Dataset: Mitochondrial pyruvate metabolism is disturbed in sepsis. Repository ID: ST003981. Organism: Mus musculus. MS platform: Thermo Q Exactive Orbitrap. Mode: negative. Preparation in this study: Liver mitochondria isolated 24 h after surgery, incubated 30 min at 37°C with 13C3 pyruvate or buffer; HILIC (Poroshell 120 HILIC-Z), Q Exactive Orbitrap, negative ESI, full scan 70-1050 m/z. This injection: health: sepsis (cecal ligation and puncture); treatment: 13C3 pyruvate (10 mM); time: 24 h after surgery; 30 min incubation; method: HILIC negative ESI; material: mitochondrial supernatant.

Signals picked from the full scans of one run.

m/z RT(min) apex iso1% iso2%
284.185 25.22 2.7e6 - -
303.227 25.22 1.2e6 - -
295.201 25.23 4.8e6 18 -
357.237 25.23 1.8e6 - -
230.175 25.23 3.4e5 - -
243.207 25.23 3.0e5 - -
352.156 25.24 7.6e5 - -
344.169 25.25 4.8e5 - -
285.189 25.25 4.2e5 - -
194.082 25.25 4.2e5 - -
356.261 25.25 3.3e5 - -
90.019 25.25 3.1e5 - -
412.142 25.26 4.3e5 - -
299.196 25.26 4.1e5 - -
375.212 25.26 3.2e5 - -
401.264 25.26 3.1e5 - -
284.149 25.27 2.6e6 16 -
348.193 25.27 8.1e5 - -
194.155 25.27 4.5e5 - -
540.374 25.27 4.2e5 - -
295.238 25.27 4.2e5 - -
201.149 25.28 4.5e5 - -
208.101 25.29 4.4e5 - -
285.217 25.29 3.4e5 - -
320.185 25.29 3.4e5 - -
539.370 25.30 1.4e6 - -
358.241 25.30 3.9e5 - -
296.185 25.31 9.3e6 - -
301.212 25.31 1.1e6 - -
244.174 25.31 4.5e5 - -
394.220 25.31 3.0e5 - -
297.217 25.32 2.0e6 19 -
241.191 25.32 1.0e6 - -
625.443 25.32 7.8e5 37 -
328.248 25.32 4.7e5 - -
372.321 25.32 3.3e5 - -
172.958 25.33 5.3e5 - -
239.148 25.33 3.7e5 - -
265.131 25.33 3.4e5 - -
209.105 25.34 1.4e6 - -
271.173 25.35 3.2e5 - -
536.370 25.37 3.7e5 - -
312.126 25.38 1.2e6 - -
154.124 25.38 1.0e6 - -
305.222 25.38 3.6e5 - -
426.340 25.39 1.8e6 15 -
553.385 25.39 1.3e6 35 -
537.354 25.39 4.2e5 - -
303.191 25.40 2.6e6 16 -
467.312 25.40 1.1e6 26 -
484.339 25.40 5.2e5 - -
184.170 25.41 1.6e6 - -
236.201 25.41 6.6e5 - -
185.118 25.41 3.2e5 - -
322.161 25.42 5.2e5 - -
134.025 25.43 3.0e5 - -
355.294 25.44 5.7e5 - -
209.154 25.44 4.3e5 - -
291.170 25.44 3.7e5 - -
257.186 25.45 3.5e6 - -
171.150 25.45 1.7e6 - -
413.301 25.45 1.0e6 - -
293.162 25.45 3.3e5 - -
253.144 25.46 1.3e6 - -
264.243 25.46 5.9e5 - -
234.121 25.46 3.5e5 - -
469.328 25.46 3.3e5 - -
98.061 25.46 4.0e6 - -
317.206 25.46 1.6e6 17 -
355.258 25.46 1.5e6 - -
481.328 25.46 1.2e6 31 -
272.149 25.46 7.0e5 - -
240.153 25.46 4.0e5 - -
219.050 25.46 3.4e5 - -
425.337 25.47 6.6e6 - -
523.375 25.47 1.4e6 - -
498.354 25.47 9.3e5 - -
580.470 25.47 5.8e5 - -
255.171 25.47 4.8e5 - -
206.155 25.47 3.6e5 - -
399.285 25.47 3.5e5 - -
343.258 25.48 5.1e6 - -
342.190 25.48 8.4e5 - -
524.378 25.50 3.8e5 - -
525.391 25.51 2.1e6 30 -
371.253 25.51 1.4e6 24 -
199.153 25.51 3.9e5 - -
283.238 25.52 2.2e6 - -
511.375 25.52 1.4e6 26 -
325.211 25.52 1.1e6 22 -
142.124 25.53 5.9e6 11 -
233.118 25.53 2.2e6 - -
139.076 25.53 1.1e6 - -
320.198 25.53 9.7e5 - -
258.189 25.53 5.2e5 - -
144.111 25.53 3.1e5 - -
198.150 25.54 3.0e6 - -
213.149 25.54 8.4e5 - -
260.165 25.55 6.1e5 - -
350.231 25.56 9.4e5 - -
